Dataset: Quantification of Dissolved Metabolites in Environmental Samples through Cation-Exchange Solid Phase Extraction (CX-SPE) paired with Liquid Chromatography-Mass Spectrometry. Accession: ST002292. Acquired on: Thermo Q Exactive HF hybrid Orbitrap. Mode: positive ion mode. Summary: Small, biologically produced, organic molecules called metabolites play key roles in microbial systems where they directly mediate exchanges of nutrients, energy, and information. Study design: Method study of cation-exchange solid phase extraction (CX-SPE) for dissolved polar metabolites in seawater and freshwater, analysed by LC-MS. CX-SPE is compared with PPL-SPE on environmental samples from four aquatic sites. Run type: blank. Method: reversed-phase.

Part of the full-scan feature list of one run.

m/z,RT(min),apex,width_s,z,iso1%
90.508,0.72,1.2e5,2,-,-
246.007,0.72,1.2e5,2,-,-
153.127,0.72,1.2e5,7,-,-
158.986,0.72,1.1e5,2,-,-
231.043,0.72,9.1e4,3,-,-
118.968,0.72,9.0e4,1,-,-
186.981,0.72,8.7e4,2,-,-
141.074,0.72,8.2e4,2,-,-
193.997,0.72,7.8e4,2,-,-
133.975,0.72,7.7e4,9,-,-
325.347,0.72,7.5e4,1,-,-
185.000,0.72,7.3e4,2,-,-
145.009,0.72,7.0e4,4,-,-
157.086,0.72,6.7e4,2,-,-
262.926,0.72,6.0e4,4,-,-
217.572,0.73,3.9e5,5,-,-
119.961,0.73,3.6e5,5,-,-
115.964,0.73,3.6e5,2,-,-
98.985,0.73,2.2e5,5,-,-
144.138,0.73,1.7e5,9,-,-
103.095,0.73,1.4e5,6,-,-
330.951,0.73,1.3e5,3,-,-
209.201,0.73,1.3e5,7,-,-
222.998,0.73,1.3e5,4,-,-
239.065,0.73,1.1e5,3,-,-
114.067,0.73,1.1e5,5,-,-
228.106,0.73,1.1e5,81,-,-
124.039,0.73,9.0e4,3,-,-
225.558,0.73,8.8e4,2,-,-
186.036,0.73,8.4e4,5,-,-
146.961,0.73,6.3e4,2,-,-
101.950,0.73,3.5e5,5,-,-
164.038,0.73,2.2e5,4,-,-
261.981,0.73,1.7e5,4,-,-
256.080,0.73,1.5e5,2,-,-
125.096,0.73,1.4e5,5,-,-
119.086,0.73,1.2e5,8,-,-
133.052,0.73,1.0e5,4,-,-
241.002,0.73,9.9e4,4,-,-
117.049,0.73,8.3e4,2,-,-
128.057,0.73,7.8e4,2,-,-
96.961,0.73,6.1e4,2,-,-
102.971,0.74,2.0e5,2,-,-
146.081,0.74,1.8e5,2,-,-
210.074,0.74,1.0e5,5,-,-
137.060,0.74,8.4e4,18,-,-
179.064,0.74,8.0e4,12,-,-
238.965,0.74,7.9e4,4,-,-
123.081,0.74,6.9e4,4,-,-
91.055,0.74,2.7e5,9,-,-
170.096,0.74,2.3e5,12,-,-
204.033,0.74,1.9e5,5,-,-
227.983,0.74,9.2e4,4,-,-
93.070,0.74,6.8e4,6,-,-
163.017,0.74,5.8e4,3,-,-
156.966,0.74,5.7e4,2,-,-
132.066,0.75,2.5e5,5,-,-
115.948,0.75,1.9e5,5,-,-
109.102,0.75,1.3e5,14,-,-
153.055,0.75,1.3e5,30,-,-
187.006,0.75,1.1e5,4,-,-
163.039,0.75,9.2e4,18,-,-
141.102,0.75,7.5e4,4,-,-
131.082,0.75,3.1e5,3,-,-
132.004,0.75,1.7e5,4,-,-
129.102,0.75,1.6e5,3,-,-
142.086,0.75,1.2e5,6,-,-
157.061,0.75,1.1e5,5,-,-
114.967,0.75,9.2e4,71,-,-
397.085,0.75,8.9e4,4,-,-
180.784,0.75,8.4e4,4,-,-
221.154,0.75,7.2e4,8,-,-
111.537,0.75,6.6e4,2,-,-
121.065,0.75,6.0e4,12,-,-
354.033,0.75,5.3e4,4,-,-
122.060,0.76,3.5e5,37,-,-
127.050,0.76,2.4e5,7,-,-
177.055,0.76,2.3e5,4,-,-
210.019,0.76,1.6e5,7,-,-
110.522,0.76,1.6e5,2,-,-
150.964,0.76,1.5e5,3,-,-
104.968,0.76,1.4e5,4,-,-
169.122,0.76,1.4e5,16,-,-
272.023,0.76,1.3e5,2,-,-
260.001,0.76,1.0e5,9,-,-
135.011,0.76,8.7e4,4,-,-
170.081,0.76,8.7e4,6,-,-
177.033,0.76,7.3e4,2,-,-
141.055,0.76,7.0e4,3,-,-
176.092,0.76,7.0e4,4,-,-
159.055,0.76,6.7e4,9,-,-
250.051,0.76,6.6e4,8,-,-
124.041,0.76,6.2e4,2,-,-
168.016,0.76,2.1e5,10,-,-
218.975,0.76,1.9e5,11,-,-
162.113,0.76,1.7e5,5,-,-
163.001,0.76,1.4e5,4,-,-
194.975,0.76,1.4e5,9,-,-
136.018,0.76,1.4e5,4,-,-
213.925,0.76,1.2e5,2,-,-
187.003,0.76,1.1e5,4,-,-
313.961,0.76,1.0e5,4,-,-
90.917,0.76,9.8e4,4,-,-
167.999,0.76,9.5e4,7,-,-
144.992,0.76,9.5e4,3,-,-
193.989,0.76,8.0e4,7,-,-
168.992,0.76,7.6e4,2,-,-
151.039,0.76,7.2e4,4,-,-
315.096,0.76,6.1e4,3,-,-
279.031,0.76,6.0e4,5,-,-
159.027,0.76,5.9e4,5,-,-
157.029,0.76,5.3e4,6,-,-
102.013,0.77,3.2e5,4,-,-
147.031,0.77,2.5e5,11,-,-
222.972,0.77,2.1e5,5,-,-
171.035,0.77,1.8e5,4,-,-
144.102,0.77,1.8e5,9,-,-
126.972,0.77,1.8e5,8,-,-
198.001,0.77,1.5e5,2,-,-
126.092,0.77,1.4e5,7,-,-
186.018,0.77,1.4e5,2,-,-
142.034,0.77,1.2e5,4,-,-
164.067,0.77,1.1e5,7,-,-
189.060,0.77,9.8e4,4,-,-
111.541,0.77,9.7e4,9,-,-
106.948,0.77,8.9e4,5,-,-
178.002,0.77,8.8e4,2,-,-
148.112,0.77,8.6e4,9,-,-
99.014,0.77,8.5e4,5,-,-
183.988,0.77,7.7e4,6,-,-
177.552,0.77,6.0e4,9,-,-
213.078,0.77,5.5e4,10,-,-
171.959,0.77,5.5e4,8,-,-
172.097,0.77,5.4e4,4,-,-
180.382,0.78,3.8e5,2,-,-
181.644,0.78,3.7e5,2,-,-
176.014,0.78,2.8e5,9,-,-
111.969,0.78,2.3e5,167,-,-
219.029,0.78,1.9e5,2,-,-
109.023,0.78,1.8e5,8,-,-
141.051,0.78,1.5e5,9,-,-
255.944,0.78,1.5e5,2,-,-
179.023,0.78,1.4e5,3,-,-
199.030,0.78,1.4e5,8,-,-
100.510,0.78,1.2e5,11,-,-
171.006,0.78,1.2e5,9,-,-
125.038,0.78,1.0e5,5,-,-
93.513,0.78,1.0e5,3,-,-
319.054,0.78,9.1e4,7,-,-
416.217,0.78,8.9e4,5,-,-
195.994,0.78,8.0e4,12,-,-
167.031,0.78,7.8e4,1,-,-
97.969,0.78,7.5e4,23,-,-
196.013,0.78,7.1e4,2,-,-
150.027,0.78,6.7e4,8,-,-
154.086,0.78,6.0e4,6,-,-
197.067,0.78,6.0e4,5,-,-
181.643,0.78,3.1e5,2,-,-
339.069,0.78,2.8e5,8,-,-
136.994,0.78,2.6e5,3,-,-
202.039,0.78,2.6e5,3,-,-
110.522,0.78,2.1e5,2,-,-
192.976,0.78,1.7e5,10,-,-
130.526,0.78,1.7e5,2,-,-
152.995,0.78,1.6e5,8,-,-
223.097,0.78,1.5e5,59,-,-
174.954,0.78,1.5e5,7,-,-
213.280,0.78,1.3e5,3,-,-
115.051,0.78,1.3e5,3,-,-
105.021,0.78,1.1e5,1,-,-
247.013,0.78,1.1e5,3,-,-
123.117,0.78,9.8e4,18,-,-
218.967,0.78,8.3e4,2,-,-
196.017,0.78,6.4e4,6,-,-
199.997,0.78,6.2e4,8,-,-
171.055,0.78,6.1e4,12,-,-
158.981,0.78,5.6e4,2,-,-
174.008,0.78,5.5e4,3,-,-
125.964,0.78,5.2e4,3,-,-
161.012,0.79,3.1e5,3,-,-
118.123,0.79,2.6e5,3,-,-
196.048,0.79,2.4e5,8,-,-
184.540,0.79,2.0e5,3,-,-
104.031,0.79,1.4e5,4,-,-
214.904,0.79,1.3e5,2,-,-
139.982,0.79,1.2e5,9,-,-
193.029,0.79,1.2e5,2,-,-
112.051,0.79,9.8e4,6,-,-
125.003,0.79,9.6e4,5,-,-
195.027,0.79,8.3e4,3,-,-
108.039,0.79,8.3e4,2,-,-
172.977,0.79,7.9e4,9,-,-
237.001,0.79,7.8e4,8,-,-
167.107,0.79,6.9e4,8,-,-
229.072,0.79,6.8e4,8,-,-
149.060,0.79,6.8e4,11,-,-
165.091,0.79,6.5e4,13,-,-
155.991,0.79,6.0e4,9,-,-
171.138,0.79,5.7e4,12,-,-
102.536,0.79,3.7e5,8,-,-
201.033,0.79,3.1e5,6,-,-
94.046,0.79,9.0e4,10,-,-
140.070,0.79,8.9e4,6,-,-
163.002,0.79,8.8e4,4,-,-
101.116,0.79,6.8e4,11,-,-
228.232,0.79,6.3e4,12,-,-
100.040,0.80,1.8e5,8,-,-
409.013,0.80,1.6e5,5,-,-
391.003,0.80,1.2e5,4,-,-
98.995,0.80,9.5e4,7,-,-
95.061,0.80,9.3e4,5,-,-
169.960,0.80,8.7e4,11,-,-
171.077,0.80,7.5e4,4,-,-
152.036,0.80,6.2e4,11,-,-
102.533,0.80,5.7e4,6,-,-
262.050,0.80,5.6e4,6,-,-
97.040,0.80,3.0e5,3,-,-
336.033,0.80,1.8e5,2,-,-
234.031,0.80,1.4e5,2,-,-
120.066,0.80,1.3e5,3,-,-
273.979,0.80,1.3e5,4,-,-
397.020,0.80,1.1e5,3,-,-
214.904,0.80,1.1e5,2,-,-
254.545,0.80,1.1e5,2,-,-
549.037,0.80,9.6e4,2,-,-
97.515,0.80,9.2e4,10,-,-
208.575,0.80,8.8e4,4,-,-
290.001,0.80,7.6e4,2,-,-
196.005,0.80,7.2e4,2,-,-
277.031,0.80,6.8e4,2,-,-
153.949,0.80,6.7e4,11,-,-
442.952,0.80,6.7e4,5,-,-
157.122,0.80,6.5e4,12,-,-
102.519,0.80,6.1e4,3,-,-
351.342,0.80,5.4e4,2,-,-
118.050,0.80,5.2e4,3,-,-
391.011,0.80,5.2e4,2,-,-
148.977,0.81,3.2e5,13,-,-
226.025,0.81,2.1e5,4,-,-
214.016,0.81,2.0e5,4,-,-
205.010,0.81,1.8e5,2,-,-
323.059,0.81,1.7e5,3,-,-
302.546,0.81,1.7e5,3,-,-
276.971,0.81,1.6e5,3,-,-
257.545,0.81,1.5e5,4,-,-
236.533,0.81,9.5e4,5,-,-
249.037,0.81,9.4e4,3,-,-
218.529,0.81,8.9e4,3,-,-
294.000,0.81,8.9e4,8,-,-
303.518,0.81,6.9e4,1,-,-
294.981,0.81,6.8e4,3,-,-
139.963,0.81,6.5e4,8,-,-
140.050,0.81,6.2e4,3,-,-
133.065,0.81,5.8e4,3,-,-
104.035,0.81,5.7e4,2,-,-
225.025,0.81,5.4e4,2,-,-
250.963,0.81,5.2e4,3,-,-
224.504,0.81,2.9e5,4,-,-
372.029,0.81,2.5e5,3,-,-
114.972,0.81,2.2e5,8,-,-
245.018,0.81,2.1e5,4,-,-
229.043,0.81,2.0e5,3,-,-
743.051,0.81,1.2e5,3,-,-
317.998,0.81,1.0e5,4,-,-
103.087,0.81,9.9e4,4,-,-
406.975,0.81,9.1e4,3,-,-
727.086,0.81,7.8e4,3,-,-
473.005,0.81,7.5e4,4,-,-
415.031,0.81,7.5e4,4,-,-
246.037,0.81,7.4e4,3,-,-
208.530,0.81,7.2e4,3,-,-
450.040,0.81,5.4e4,2,-,-
185.024,0.82,2.7e5,7,-,-
130.050,0.82,1.9e5,3,-,-
291.989,0.82,1.2e5,3,-,-
217.534,0.82,9.2e4,5,-,-
239.028,0.82,8.0e4,3,-,-
96.961,0.82,7.0e4,7,-,-
379.512,0.82,6.4e4,2,-,-
182.050,0.82,6.4e4,2,-,-
234.529,0.82,5.6e4,2,-,-
110.522,0.82,1.8e5,2,-,-
437.008,0.82,1.5e5,4,-,-
218.984,0.82,7.6e4,7,-,-
478.035,0.82,7.3e4,4,-,-
92.523,0.82,7.2e4,8,-,-
163.075,0.82,5.8e4,12,-,-
99.532,0.83,2.8e5,8,-,-
152.118,0.83,9.0e4,2,-,-
196.061,0.83,8.3e4,3,-,-
146.961,0.83,6.5e4,7,-,-
195.968,0.83,6.1e4,6,-,-
451.973,0.83,6.1e4,3,-,-
178.991,0.83,5.8e4,6,-,-
173.092,0.83,1.6e5,4,-,-
273.127,0.83,1.0e5,6,-,-
227.983,0.83,9.0e4,5,-,-
185.559,0.83,8.3e4,9,-,-
200.147,0.83,5.8e4,5,-,-
123.081,0.83,5.4e4,5,-,-
176.972,0.84,3.1e5,157,-,-
163.133,0.84,2.4e5,42,-,-
156.966,0.84,7.5e4,7,-,-
202.017,0.84,6.3e4,1,-,-
204.967,0.84,5.4e4,5,-,-
192.160,0.84,5.1e4,3,-,-
128.951,0.84,3.9e5,7,-,-
157.047,0.84,1.8e5,9,-,-
124.048,0.84,7.0e4,53,-,-
354.033,0.84,5.9e4,6,-,-
206.154,0.84,5.3e4,7,-,-
136.051,0.85,6.0e4,3,-,-
116.107,0.86,2.4e5,7,-,-
99.014,0.86,8.4e4,3,-,-
147.990,0.86,5.5e4,9,-,-
191.023,0.86,1.8e5,7,-,-
107.071,0.86,1.4e5,7,-,-
124.097,0.87,1.4e5,7,-,-
102.532,0.87,1.0e5,8,-,-
149.940,0.88,1.6e5,153,-,-
200.973,0.88,1.4e5,155,-,-
260.151,0.88,1.1e5,5,-,-
195.959,0.88,1.0e5,10,-,-
271.917,0.88,5.4e4,3,-,-
141.074,0.88,7.4e4,3,-,-
298.042,0.88,7.2e4,9,-,-
183.988,0.88,6.7e4,7,-,-
271.990,0.89,2.2e5,2,-,-
290.001,0.89,1.6e5,2,-,-
310.979,0.89,1.2e5,2,-,-
218.970,0.89,7.1e4,1,-,-
120.981,0.89,2.7e5,4,-,-
146.092,0.89,2.7e5,2,-,-
168.096,0.89,2.4e5,2,-,-
180.087,0.89,2.3e5,3,-,-
313.017,0.89,1.4e5,2,-,-
145.097,0.89,1.2e5,2,-,-
214.253,0.89,7.6e4,9,-,-
135.945,0.89,7.2e4,2,-,-
248.051,0.89,6.4e4,5,-,-
146.118,0.89,6.3e4,2,-,-
146.030,0.89,5.7e4,5,-,-
127.087,0.90,2.7e5,2,-,-
231.134,0.90,2.5e5,1,-,-
90.948,0.90,2.4e5,6,-,-
170.078,0.90,2.4e5,2,-,-
152.068,0.90,2.3e5,1,-,-
104.107,0.90,2.3e5,2,-,-
222.973,0.90,1.4e5,3,-,-
231.995,0.90,1.2e5,11,-,-
175.028,0.90,9.4e4,1,-,-
97.008,0.90,7.6e4,4,-,-
118.943,0.90,6.5e4,2,-,-
170.081,0.90,3.5e5,1,-,-
102.128,0.90,3.1e5,2,-,-
367.071,0.90,2.3e5,2,-,-
99.056,0.90,1.6e5,2,-,-
156.102,0.90,1.5e5,3,-,-
127.050,0.90,1.5e5,2,-,-
274.038,0.90,1.4e5,2,-,-
143.118,0.90,8.4e4,2,-,-
182.081,0.90,6.1e4,2,-,-
317.012,0.91,2.7e5,2,-,-
160.097,0.91,2.7e5,2,-,-
95.801,0.91,2.6e5,2,-,-
96.289,0.91,2.5e5,2,-,-
265.053,0.91,2.5e5,1,-,-
211.108,0.91,2.4e5,1,-,-
191.082,0.91,2.4e5,1,-,-
109.076,0.91,2.1e5,2,-,-
104.071,0.91,1.8e5,2,-,-
159.113,0.91,1.5e5,2,-,-
178.010,0.91,1.1e5,2,-,-
182.015,0.91,1.1e5,3,-,-
159.011,0.91,1.0e5,22,-,-
165.102,0.91,1.0e5,2,-,-
196.553,0.91,9.7e4,3,-,-
149.035,0.91,8.8e4,290,-,-
144.066,0.91,8.5e4,3,-,-
188.092,0.91,7.8e4,1,-,-
108.045,0.91,7.5e4,13,-,-
162.076,0.91,7.0e4,2,-,-
563.026,0.91,3.5e5,1,-,-
103.036,0.91,3.1e5,2,-,-
380.026,0.91,2.9e5,2,-,-
259.032,0.91,2.7e5,2,-,-
119.025,0.91,2.6e5,1,-,-
299.001,0.91,2.6e5,2,-,-
362.016,0.91,2.3e5,1,-,-
137.071,0.91,2.3e5,2,-,-
191.009,0.91,2.2e5,2,-,-
165.066,0.91,1.8e5,2,-,-
107.517,0.91,1.8e5,2,-,-
112.076,0.91,1.8e5,4,-,-
225.022,0.91,1.7e5,3,-,-
190.003,0.91,1.5e5,2,-,-
159.537,0.91,1.4e5,2,-,-
326.996,0.91,1.3e5,2,-,-
368.023,0.91,1.2e5,3,-,-
190.107,0.91,1.2e5,2,-,-
